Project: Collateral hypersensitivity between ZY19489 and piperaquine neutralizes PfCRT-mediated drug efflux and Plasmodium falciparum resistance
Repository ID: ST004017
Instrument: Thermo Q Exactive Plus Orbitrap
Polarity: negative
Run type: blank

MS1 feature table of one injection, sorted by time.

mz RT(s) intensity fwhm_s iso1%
524.372 1102 1.8e5 7 27
485.342 1102 1.6e5 7 27
366.141 1102 1.6e5 9 -
493.330 1102 1.3e5 8 21
484.340 1102 1.2e5 8 -
724.416 1102 1.1e5 6 40
439.283 1102 9.9e4 9 34
358.170 1102 9.8e4 8 -
537.356 1102 9.6e4 12 -
541.351 1102 8.6e4 8 37
256.229 1102 8.6e4 9 -
373.182 1102 8.6e4 9 -
468.346 1102 7.6e4 20 -
566.455 1102 7.6e4 8 -
513.283 1102 6.3e4 5 -
540.403 1102 6.2e4 14 -
495.309 1102 5.8e4 8 -
552.403 1102 5.1e4 8 -
436.221 1102 5.1e4 8 -
434.304 1102 4.6e5 6 29
443.315 1102 4.0e5 6 25
470.325 1102 2.3e5 8 -
485.325 1102 2.1e5 6 27
526.387 1102 1.3e5 8 -
580.435 1102 1.2e5 7 35
334.166 1102 7.5e4 9 -
483.309 1102 7.4e4 9 -
510.356 1102 7.2e4 7 -
543.367 1102 5.9e4 9 -
529.350 1103 1.2e5 8 26
538.351 1103 1.1e5 6 36
482.361 1103 9.6e4 8 33
261.171 1103 7.1e4 9 -
565.424 1103 6.2e4 4 -
415.211 1103 5.6e4 8 -
452.267 1104 3.7e5 5 27
471.309 1104 3.6e5 6 25
473.324 1104 1.9e5 13 28
451.320 1104 1.8e5 5 28
553.351 1104 8.4e4 6 -
275.170 1104 7.6e4 7 -
427.283 1104 5.8e4 6 -
282.136 1104 5.5e4 15 -
568.471 1105 8.7e4 6 -
533.395 1105 8.1e4 11 -
364.197 1105 7.9e4 5 -
441.299 1105 6.3e4 15 -
364.160 1105 6.0e4 4 -
523.340 1105 4.7e5 9 27
338.271 1105 3.1e5 6 19
495.346 1105 2.4e5 8 25
303.193 1105 1.5e5 7 -
510.392 1105 1.2e5 10 -
538.388 1105 9.3e4 8 29
644.310 1105 8.8e4 5 -
512.372 1105 7.6e4 10 -
555.367 1105 6.7e4 8 -
252.125 1105 5.4e4 21 -
353.162 1106 4.8e5 10 22
401.340 1106 4.5e5 11 24
255.172 1106 1.4e5 11 -
294.133 1106 9.4e4 21 -
555.331 1106 8.8e4 4 -
298.194 1106 6.6e4 3 -
489.296 1107 1.2e5 5 27
417.157 1107 1.1e5 5 28
429.208 1107 7.0e4 5 -
402.213 1108 4.0e5 6 15
401.216 1108 2.0e5 5 13
483.346 1108 1.9e5 5 24
593.383 1108 1.5e5 4 35
332.176 1108 1.3e5 14 -
430.205 1108 7.4e4 5 -
400.308 1108 5.2e4 7 -
295.204 1108 2.6e5 7 19
481.330 1108 2.6e5 5 28
367.298 1108 2.1e5 7 24
328.287 1108 1.8e5 7 21
322.165 1108 1.7e5 5 -
389.289 1108 1.4e5 8 -
336.150 1108 1.4e5 5 -
252.198 1108 1.2e5 8 -
278.154 1108 1.1e5 7 -
525.410 1108 9.3e4 6 29
358.278 1108 8.6e4 6 -
255.125 1108 8.2e4 7 -
271.167 1108 8.1e4 7 -
360.202 1108 8.0e4 6 -
260.187 1108 7.8e4 8 -
313.251 1108 6.5e4 13 -
324.256 1108 5.9e4 9 -
441.335 1109 3.5e5 7 24
455.351 1109 2.4e5 5 27
522.356 1109 1.5e5 8 27
344.194 1109 9.6e4 5 -
331.180 1110 1.3e5 6 -
495.327 1110 6.9e4 4 -
390.286 1110 2.7e5 8 -
354.266 1110 2.3e5 5 19
453.444 1110 1.3e5 10 30
406.280 1110 1.0e5 8 -
482.325 1110 8.6e4 4 -
250.159 1110 7.8e4 5 -
362.199 1110 6.7e4 7 -
480.315 1110 6.2e4 5 -
293.141 1110 5.9e4 28 -
356.282 1110 5.5e4 5 -
321.196 1110 5.3e4 6 -
277.170 1110 5.2e4 6 -
468.310 1111 3.1e5 5 26
481.311 1111 2.5e5 6 32
260.151 1111 1.8e5 14 -
301.214 1111 1.8e5 20 17
340.287 1111 1.1e5 6 -
495.419 1111 9.5e4 5 37
439.356 1111 9.0e4 7 -
267.172 1111 8.8e4 11 -
314.162 1111 8.0e4 7 -
273.135 1111 7.4e4 7 -
306.185 1111 7.3e4 5 -
355.298 1111 6.9e4 11 -
336.256 1111 6.8e4 5 -
412.176 1111 6.7e4 8 -
352.251 1111 6.3e4 4 -
451.320 1111 1.8e5 5 27
251.177 1111 1.6e5 5 -
277.133 1111 1.6e5 4 -
286.240 1111 1.5e5 11 -
285.183 1111 1.2e5 13 -
313.178 1111 9.9e4 5 -
452.315 1111 9.2e4 7 -
411.179 1111 8.9e4 7 -
506.362 1111 8.6e4 6 -
264.138 1111 7.6e4 6 -
257.140 1111 6.3e4 6 -
279.130 1111 5.8e4 4 -
290.135 1111 5.6e4 5 -
269.089 1111 5.2e4 17 -
282.949 1112 2.5e5 4 -
293.188 1112 1.6e5 5 -
304.178 1112 1.3e5 10 -
344.168 1112 1.2e5 7 -
386.179 1112 1.1e5 7 32
385.183 1112 1.1e5 7 -
330.194 1112 1.1e5 39 -
405.248 1112 8.1e4 5 -
287.162 1112 7.1e4 5 -
314.271 1112 5.3e4 7 -
370.223 1113 3.4e5 5 14
345.196 1113 2.4e5 5 -
536.372 1113 1.9e5 7 32
406.244 1113 1.7e5 5 -
360.187 1113 8.0e4 5 -
350.181 1113 7.8e4 4 -
347.194 1113 6.6e4 5 -
388.197 1113 6.1e4 6 -
262.182 1113 1.6e5 6 15
369.226 1113 1.6e5 5 -
475.356 1113 1.5e5 5 29
346.201 1113 1.0e5 4 -
343.171 1113 9.3e4 7 -
415.356 1113 8.0e4 15 -
520.377 1113 5.7e4 5 -
535.319 1113 5.3e4 4 -
326.216 1114 2.0e5 6 21
421.309 1114 7.3e4 5 -
298.167 1114 3.2e5 5 16
352.178 1114 1.6e5 7 22
296.224 1114 7.2e4 7 -
417.224 1114 6.3e4 7 -
333.155 1115 3.6e5 5 13
270.208 1115 3.1e5 12 15
491.351 1115 2.2e5 4 22
509.325 1115 2.1e5 5 24
332.159 1115 1.6e5 5 -
438.288 1115 1.5e5 4 22
267.209 1115 1.1e5 7 -
476.265 1115 5.3e4 4 -
475.281 1116 5.3e5 5 27
266.141 1116 3.9e5 6 16
334.174 1116 2.9e5 6 11
454.283 1116 2.8e5 4 21
368.318 1116 1.6e5 6 22
296.152 1116 9.9e4 11 -
440.303 1116 6.1e4 5 -
261.198 1116 6.0e4 6 -
335.170 1116 5.5e5 6 9
456.298 1116 1.6e5 5 26
610.409 1116 5.9e4 5 -
526.341 1117 6.9e4 5 -
528.356 1117 3.8e5 4 28
470.325 1117 2.5e5 5 25
527.372 1117 1.1e5 6 -
595.398 1117 1.0e5 6 38
524.344 1117 8.5e4 11 -
597.414 1118 5.8e5 4 36
425.340 1118 2.8e5 7 30
334.186 1118 2.2e5 11 -
351.266 1118 2.2e5 9 25
361.199 1118 1.9e5 6 -
256.193 1118 1.4e5 13 -
606.367 1118 1.4e5 4 36
542.382 1118 1.3e5 4 30
333.190 1118 1.1e5 11 -
430.155 1118 9.3e4 6 -
547.338 1118 8.5e4 5 -
279.149 1118 6.7e4 6 -
431.224 1118 6.7e4 7 -
403.232 1119 4.6e5 7 14
343.133 1119 2.3e5 6 17
534.309 1119 2.2e5 5 26
349.197 1119 1.5e5 6 -
373.221 1119 8.3e4 8 -
541.387 1119 7.0e4 6 -
402.235 1119 6.2e4 5 -
358.205 1119 5.3e4 7 -
374.218 1119 1.8e5 8 18
432.220 1119 9.8e4 7 -
567.403 1119 6.5e4 5 -
476.227 1119 5.5e4 7 -
337.209 1120 5.1e4 10 -
428.315 1120 2.8e5 13 26
557.383 1120 5.9e4 7 -
352.214 1121 1.6e5 15 19
337.287 1122 1.9e5 7 24
469.366 1122 1.9e5 9 27
250.182 1122 1.6e5 10 17
294.245 1122 1.2e5 7 -
354.193 1122 9.6e4 36 -
299.279 1122 9.1e4 7 -
360.294 1122 8.3e4 6 -
409.345 1122 7.8e4 8 -
255.161 1122 6.6e4 7 -
495.309 1122 6.5e4 11 -
374.182 1122 5.7e4 5 -
369.313 1122 5.6e4 13 -
348.202 1122 3.1e5 7 11
347.205 1122 1.5e5 6 -
353.319 1122 1.2e5 7 22
364.197 1122 6.8e4 6 -
295.240 1122 5.7e4 8 -
342.194 1124 2.2e5 10 18
285.183 1124 1.1e5 7 -
319.217 1125 1.5e5 7 -
332.166 1125 1.3e5 18 24
510.393 1125 8.2e4 7 -
362.182 1125 6.3e4 8 -
509.361 1125 3.0e5 6 31
362.199 1125 1.5e5 7 23
328.178 1125 1.2e5 36 -
396.219 1125 1.0e5 5 -
395.223 1125 7.1e4 5 -
320.182 1125 6.9e4 8 -
327.194 1125 5.5e4 27 -
252.198 1126 3.0e5 7 16
267.209 1126 1.7e5 6 14
250.146 1126 1.6e5 18 -
347.212 1126 1.1e5 9 -
479.351 1126 5.6e4 7 -
284.151 1127 3.2e5 6 15
395.293 1127 2.9e5 7 23
404.282 1127 6.2e4 7 -
269.140 1128 1.7e5 5 16
295.156 1128 5.5e4 8 -
327.267 1128 7.3e4 13 -
299.199 1129 1.8e5 10 15
338.271 1129 1.1e5 11 -
345.277 1129 8.2e4 14 -
333.202 1129 7.1e4 17 -
335.199 1129 5.9e4 7 -
346.261 1129 5.3e4 8 -
365.282 1129 5.2e4 5 -
362.220 1129 5.1e4 16 -
294.209 1129 2.4e5 5 20
264.161 1129 1.8e5 10 18
305.188 1129 8.5e4 11 -
331.225 1129 7.9e4 38 -
443.387 1129 6.0e4 9 -
372.204 1129 5.3e4 19 -
411.240 1130 2.2e5 5 25
291.172 1130 2.0e5 5 -
331.180 1130 1.4e5 12 -
390.286 1130 1.4e5 22 -
522.356 1130 1.3e5 9 32
566.456 1131 2.5e5 5 39
385.309 1131 5.7e5 6 23
354.303 1131 1.0e5 10 29
427.355 1131 9.5e4 6 -
378.191 1131 8.3e4 9 -
336.183 1131 7.6e4 29 -
448.327 1131 6.7e4 4 -
340.178 1131 5.4e4 26 -
348.196 1131 5.3e4 8 -
292.178 1132 4.2e5 6 15
252.161 1132 3.6e5 29 16
282.149 1132 2.8e5 6 16
473.325 1132 2.8e5 6 26
358.205 1132 1.1e5 9 -
360.183 1132 1.1e5 6 -
329.282 1132 7.7e4 6 -
636.498 1132 7.3e4 6 -
434.312 1132 7.3e4 11 -
392.176 1132 7.1e4 8 -
334.225 1132 6.0e4 5 -
325.178 1132 5.8e4 9 -
580.471 1132 4.0e5 5 35
536.372 1132 1.7e5 5 27
265.126 1132 9.6e4 6 -
386.329 1132 8.9e4 7 -
470.325 1132 7.9e4 5 -
359.187 1132 7.0e4 6 -
539.372 1133 1.6e5 6 -
336.150 1133 1.1e5 5 -
309.172 1133 7.7e4 7 -
531.439 1133 5.5e4 5 -
594.451 1133 5.2e4 5 -
322.165 1133 4.2e5 5 16
467.314 1133 4.2e5 5 26
453.371 1133 4.0e5 8 27
537.356 1133 3.4e5 5 35
393.350 1133 1.8e5 9 27
438.108 1133 1.6e5 5 -
543.367 1133 1.5e5 6 27
344.194 1133 1.3e5 6 -
484.341 1133 1.2e5 5 33
353.319 1133 1.2e5 7 -
280.157 1133 1.1e5 27 -
374.178 1133 1.0e5 5 -
525.392 1133 8.1e4 5 -
358.174 1133 8.0e4 5 -
489.296 1133 7.9e4 5 -
254.213 1133 7.9e4 6 -
413.340 1133 7.7e4 7 -
268.229 1133 7.6e4 6 -
373.182 1133 7.5e4 5 -
550.388 1133 7.4e4 5 -
329.171 1133 7.3e4 5 -
538.388 1133 6.7e4 8 -
294.220 1133 6.3e4 5 -
276.138 1133 6.3e4 6 -
417.189 1133 5.3e4 5 -
541.388 1133 5.2e4 6 -
266.213 1134 4.8e5 6 20
357.277 1134 1.7e5 7 -
521.361 1134 1.6e5 5 29
503.312 1134 1.5e5 4 -
523.377 1134 1.5e5 6 31
310.167 1134 1.2e5 25 -
494.314 1134 1.2e5 4 -
553.388 1134 1.1e5 5 -
390.249 1134 1.1e5 9 -
341.986 1134 9.7e4 5 -
551.372 1134 8.2e4 7 -
418.185 1134 7.3e4 5 -
464.314 1134 6.8e4 4 -
493.366 1134 5.7e4 4 -
451.356 1135 5.7e5 6 27
325.214 1135 3.2e5 18 18
350.235 1135 2.5e5 6 23
359.171 1135 1.7e5 5 -
519.346 1135 1.5e5 4 -
593.383 1135 7.8e4 5 -
437.340 1135 5.9e4 29 -
401.216 1135 4.5e5 6 13
341.209 1135 3.2e5 7 17
360.294 1135 1.8e5 12 -
430.205 1135 1.1e5 6 -
429.209 1135 9.3e4 6 -
314.154 1135 7.8e4 6 -
470.398 1135 7.6e4 18 -
366.194 1135 7.3e4 26 -
416.228 1135 7.2e4 9 -
360.202 1135 6.9e4 10 -
372.252 1135 5.9e4 12 -
400.220 1135 5.6e4 4 -
557.383 1135 5.5e4 5 -
386.218 1136 7.6e4 14 -
498.357 1136 6.6e4 5 -
505.330 1136 6.6e4 6 -
554.382 1136 6.3e4 6 -
312.183 1136 5.1e5 32 19
318.906 1136 3.3e5 5 -
289.167 1136 1.4e5 20 -
271.156 1136 7.2e4 18 -
540.403 1136 7.1e4 9 -
292.157 1136 6.3e4 50 -
295.162 1136 6.0e4 5 -
404.301 1136 5.8e4 12 -
257.188 1137 3.9e5 7 14
316.909 1137 2.6e5 5 -
293.165 1137 1.6e5 7 -
320.903 1137 1.6e5 5 -
277.193 1137 1.2e5 14 -
370.225 1138 4.4e5 6 23
388.272 1138 1.6e5 5 21
420.277 1138 1.5e5 4 -
481.403 1138 1.1e5 6 28
372.277 1138 8.7e4 7 -
277.170 1138 7.9e4 5 -
382.309 1138 7.1e4 6 -
